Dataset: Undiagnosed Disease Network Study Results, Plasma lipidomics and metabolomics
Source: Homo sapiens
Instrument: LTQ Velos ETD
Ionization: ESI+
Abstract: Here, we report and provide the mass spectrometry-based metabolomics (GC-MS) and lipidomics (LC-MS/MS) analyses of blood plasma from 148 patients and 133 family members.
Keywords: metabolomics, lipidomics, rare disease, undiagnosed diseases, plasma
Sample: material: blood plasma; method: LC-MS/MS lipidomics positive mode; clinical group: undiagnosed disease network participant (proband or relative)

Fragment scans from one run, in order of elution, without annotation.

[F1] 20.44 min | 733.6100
mass;Relative intensity
184.083;999
185.077;258
186.085;134
715.695;177

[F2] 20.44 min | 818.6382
mass;Relative intensity
184.155;221
478.476;24
479.572;33
526.400;47
676.088;20
677.260;30
690.053;44
758.777;39
759.689;219
760.790;999
800.761;29

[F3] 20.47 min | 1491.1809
mass;Relative intensity
731.690;516
745.735;31
760.703;665
774.704;79
914.753;20
943.733;999

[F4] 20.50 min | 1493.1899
mass;Relative intensity
731.685;272
732.680;482
733.685;231
745.804;24
746.750;35
760.672;323
761.664;696
762.673;401
774.656;35
775.644;80
776.607;39
915.848;23
943.666;398
944.720;999
945.743;694
1434.224;21

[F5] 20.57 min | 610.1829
mass;Relative intensity
147.066;37
149.045;144
221.084;304
239.095;102
266.999;102
281.051;194
285.010;225
299.062;133
326.966;26
344.977;35
355.070;999
400.985;139
415.037;104
418.996;47
489.056;20

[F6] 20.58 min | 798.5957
mass;Relative intensity
184.064;731
615.571;35
739.501;999
798.595;162

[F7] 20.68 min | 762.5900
mass;Relative intensity
184.101;999
185.070;258
186.071;103

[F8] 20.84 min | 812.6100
mass;Relative intensity
184.063;999
185.042;181
186.017;27

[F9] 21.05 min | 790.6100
mass;Relative intensity
125.000;40
184.074;999
185.077;401
186.078;404
187.081;82

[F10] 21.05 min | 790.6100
mass;Relative intensity
184.038;999
185.059;492
186.048;425
187.059;85
649.631;22

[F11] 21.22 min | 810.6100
mass;Relative intensity
184.071;999
185.019;60
626.571;73
627.532;44
749.815;98
750.596;699
751.596;284
791.745;53
792.720;94

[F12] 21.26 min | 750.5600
mass;Relative intensity
184.080;999
185.072;185
186.052;29
364.339;103
387.342;41
390.310;150
392.443;32
609.707;43
625.593;292
626.611;494
627.594;26
663.543;47
707.575;87
732.597;87

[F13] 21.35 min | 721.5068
mass;Relative intensity
125.000;28
184.073;999
185.077;219
186.078;117

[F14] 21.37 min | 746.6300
mass;Relative intensity
184.042;999
185.076;166
186.067;28
603.644;37
604.594;50
605.605;417
728.716;122

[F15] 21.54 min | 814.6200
mass;Relative intensity
184.062;999
185.028;174
185.997;28
771.494;21

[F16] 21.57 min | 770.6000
mass;Relative intensity
184.066;999
504.364;95
506.466;27
629.691;40
709.626;81
710.562;890
711.574;384

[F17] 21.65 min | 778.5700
mass;Relative intensity
385.355;106
386.349;170
387.332;79
389.441;387
390.327;999
390.978;33
392.356;458
393.344;558
394.320;227
637.676;41
748.499;22
749.380;34
759.770;98
760.696;316

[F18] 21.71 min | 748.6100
mass;Relative intensity
184.044;999
185.059;233
186.065;77

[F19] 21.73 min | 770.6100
mass;Relative intensity
184.105;500
502.411;37
629.653;999
709.791;23
710.653;230
711.637;83

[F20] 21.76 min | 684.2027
mass;Relative intensity
147.066;82
149.045;330
167.056;43
207.033;95
221.085;468
223.064;66
225.043;297
239.095;141
267.000;101
281.051;175
285.010;209
295.103;27
299.062;139
324.987;35
341.018;999
355.071;600
359.029;791
400.985;173
415.037;31
418.995;54
429.089;290
475.004;61

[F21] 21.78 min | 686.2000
mass;Relative intensity
149.045;473
207.032;141
221.085;680
222.084;184
223.080;202
225.043;424
239.095;177
281.051;184
285.009;222
341.018;903
342.018;554
343.016;999
355.070;585
356.070;378
357.068;685
359.029;719
360.029;457
361.026;833
402.983;222
429.089;242
430.090;214
431.088;514

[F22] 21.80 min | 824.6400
mass;Relative intensity
184.097;999
185.053;241
186.049;66
640.625;32
641.630;47
764.636;206
765.630;437

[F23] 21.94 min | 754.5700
mass;Relative intensity
361.295;131
362.321;223
363.314;132
392.372;666
393.328;999
394.329;524
613.643;21
735.681;67
736.630;339

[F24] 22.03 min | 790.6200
mass;Relative intensity
184.045;999
185.014;169
186.039;25
747.481;68

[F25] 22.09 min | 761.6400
mass;Relative intensity
184.070;999
185.058;273
186.092;105
743.696;198

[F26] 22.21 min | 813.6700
mass;Relative intensity
184.050;999
185.059;186
186.027;36
753.534;86
794.682;176
795.699;100

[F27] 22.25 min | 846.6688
mass;Relative intensity
121.006;50
139.058;64
146.981;123
147.866;52
184.074;999
237.138;52
313.863;58
373.366;66
456.341;61
582.403;58
617.669;80
787.560;199

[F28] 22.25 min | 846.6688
mass;Relative intensity
184.039;48
663.823;22
787.598;368
788.650;999
807.557;35
816.758;77
828.733;34
829.492;24
833.812;21

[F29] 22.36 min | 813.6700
mass;Relative intensity
184.063;999
185.027;239
186.019;66
794.668;82
795.711;188

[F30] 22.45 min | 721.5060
mass;Relative intensity
184.027;159
283.293;49
337.375;63
425.287;999
425.912;296
465.299;120
491.299;65
533.376;42
551.520;44
580.602;179
591.329;147
597.546;146
629.199;41
661.642;195
663.603;61
685.850;49
691.904;48
694.672;42
702.907;69
703.635;288
704.684;108
712.372;48

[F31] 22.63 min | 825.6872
mass;Relative intensity
184.064;999
185.051;33
642.729;25
765.700;116
766.675;220
795.513;54
796.182;27
796.789;25
807.772;177

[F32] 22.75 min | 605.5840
mass;Relative intensity
143.010;60
155.067;63
191.858;56
264.270;202
265.271;175
272.297;78
274.856;69
282.277;75
299.258;999
346.333;990
355.116;68
357.179;62
498.893;65
570.548;466
585.093;62
602.678;64

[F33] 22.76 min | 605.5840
mass;Relative intensity
264.297;22
299.289;499
300.219;24
345.423;21
346.353;443
569.854;41
570.619;534
586.673;42
588.563;999

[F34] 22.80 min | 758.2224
mass;Relative intensity
147.066;176
149.045;666
167.055;87
184.074;533
207.033;86
221.085;516
223.064;43
225.043;310
239.095;152
267.000;70
281.051;999
285.010;146
299.062;755
326.966;129
341.018;710
344.977;193
355.071;441
359.029;562
400.985;56
415.037;553
429.089;133
475.003;61

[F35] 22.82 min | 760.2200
mass;Relative intensity
147.066;88
149.045;438
184.073;999
221.085;295
225.043;135
281.051;459
282.052;169
283.049;213
299.062;325
300.062;114
301.059;156
341.018;242
342.018;130
343.017;204
355.070;165
357.068;132
359.028;168
360.028;103
361.027;156
415.037;151
416.038;100
417.035;238

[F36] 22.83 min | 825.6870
mass;Relative intensity
184.040;999
765.648;35
766.623;138
796.445;22
807.683;236
825.676;82

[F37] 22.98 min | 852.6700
mass;Relative intensity
184.090;999
185.056;198
186.029;62
565.578;21
792.690;46
793.793;130
822.385;25

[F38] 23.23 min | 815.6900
mass;Relative intensity
184.064;999
185.069;256
186.059;107
797.796;278

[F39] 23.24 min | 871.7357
mass;Relative intensity
306.255;26
517.960;26
555.853;54
556.922;37
633.533;44
668.676;38
686.615;51
687.768;67
688.605;999
689.793;232
690.634;43
748.674;47
758.011;25
797.729;25
811.937;115
812.765;596
813.632;620
821.503;24
841.743;58
853.064;40
853.864;102
855.643;34

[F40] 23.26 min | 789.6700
mass;Relative intensity
184.087;999
185.039;168
186.067;24
770.661;167
771.657;69

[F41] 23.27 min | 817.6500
mass;Relative intensity
184.041;999
185.115;241
186.085;117
799.812;95
808.597;21

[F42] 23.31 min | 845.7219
mass;Relative intensity
184.158;417
460.513;246
461.447;176
522.351;52
530.736;205
589.607;76
603.568;55
607.541;236
621.527;66
630.777;143
631.727;185
635.475;66
662.691;98
715.399;54
780.722;47
784.697;51
787.898;61
803.682;65
816.378;650
827.874;999
836.546;525
837.244;153

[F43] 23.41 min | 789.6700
mass;Relative intensity
184.046;999
185.049;220
186.031;67
770.716;86
771.713;164

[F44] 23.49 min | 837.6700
mass;Relative intensity
146.982;71
184.074;29
652.600;87
653.604;300
654.607;842
777.595;235
778.599;999
837.674;280

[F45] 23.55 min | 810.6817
mass;Relative intensity
124.999;28
146.982;92
184.073;999
185.077;30
264.268;150
278.284;21
626.583;300
627.588;496
750.576;103
751.580;234

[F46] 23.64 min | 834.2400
mass;Relative intensity
149.045;386
184.073;393
221.085;526
222.085;114
225.043;150
239.095;162
281.051;474
282.051;125
283.048;171
285.009;127
299.062;356
301.058;164
341.018;211
343.015;161
355.070;999
356.071;577
357.068;707
359.029;147
415.036;195
416.039;121
417.036;222
429.090;110

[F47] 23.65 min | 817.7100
mass;Relative intensity
184.057;999
185.029;249
186.051;102
774.732;40
788.738;34
799.184;21
799.803;154

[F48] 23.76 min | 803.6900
mass;Relative intensity
184.054;999
185.002;179
186.058;33
784.750;186
785.730;93

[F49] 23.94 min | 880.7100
mass;Relative intensity
184.070;999
185.058;194
186.062;47
593.625;26

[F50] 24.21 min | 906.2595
mass;Relative intensity
147.066;103
149.045;365
167.055;46
184.073;999
185.077;110
207.033;88
221.085;601
225.043;313
239.095;198
267.000;113
281.051;430
285.010;225
299.062;358
341.018;693
344.977;52
355.070;875
359.029;540
400.985;157
415.037;172
418.996;62
429.089;270
475.003;51

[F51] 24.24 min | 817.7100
mass;Relative intensity
184.054;999
185.080;266
186.109;90
799.803;281

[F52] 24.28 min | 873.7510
mass;Relative intensity
184.062;126
558.445;143
575.890;99
599.588;113
607.528;102
635.528;596
690.071;441
690.718;753
691.768;82
711.835;116
743.645;87
814.027;105
814.826;174
815.781;306
837.866;566
838.837;176
843.850;100
844.685;97
845.434;93
854.929;155
855.848;999
856.798;392

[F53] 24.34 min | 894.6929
mass;Relative intensity
184.021;999
526.548;33
590.627;25
608.575;69
711.861;25
834.678;87
835.655;49
836.837;44
837.922;34
863.292;46
864.290;26
876.045;24
876.794;61
877.867;49

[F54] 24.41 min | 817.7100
mass;Relative intensity
184.039;999
185.056;257
186.049;86
799.794;283

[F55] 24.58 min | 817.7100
mass;Relative intensity
184.045;999
185.028;34
799.819;138

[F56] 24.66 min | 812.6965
mass;Relative intensity
184.070;754
185.101;82
449.426;76
509.521;105
511.421;353
525.520;95
539.510;170
567.612;78
607.769;117
627.603;90
629.759;92
631.848;77
632.718;198
649.679;187
671.771;382
752.712;424
753.704;496
754.737;80
777.762;355
794.161;299
794.845;999
795.757;228

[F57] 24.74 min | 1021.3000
mass;Relative intensity
663.776;595
675.770;168
719.809;255
777.593;200
805.530;169
836.969;177
838.761;203
851.937;379
852.827;248
875.640;186
878.902;274
891.747;169
893.309;227
918.606;153
936.683;999
960.946;648
961.797;894
963.498;180
975.427;367
985.448;394
1002.995;979
1003.903;646

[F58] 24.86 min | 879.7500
mass;Relative intensity
184.130;29
505.510;29
523.534;77
541.521;44
543.481;25
561.635;28
579.530;49
595.546;29
597.554;999
599.563;205
601.520;58
613.560;58
615.613;49
739.774;26
753.792;40
767.826;56
781.744;60
795.851;41
809.769;33
819.729;204
820.737;287
861.808;359

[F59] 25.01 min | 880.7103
mass;Relative intensity
125.000;38
184.074;999
597.488;34
598.492;39

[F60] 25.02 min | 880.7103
mass;Relative intensity
184.055;303
339.324;64
505.516;47
523.530;76
524.525;55
579.614;87
597.578;999
598.573;601
599.585;187
600.570;113
613.556;46
753.743;44
754.728;43
767.758;83
768.799;62
781.778;64
782.817;61
795.716;50
820.775;382
821.771;241
861.867;274
862.840;327
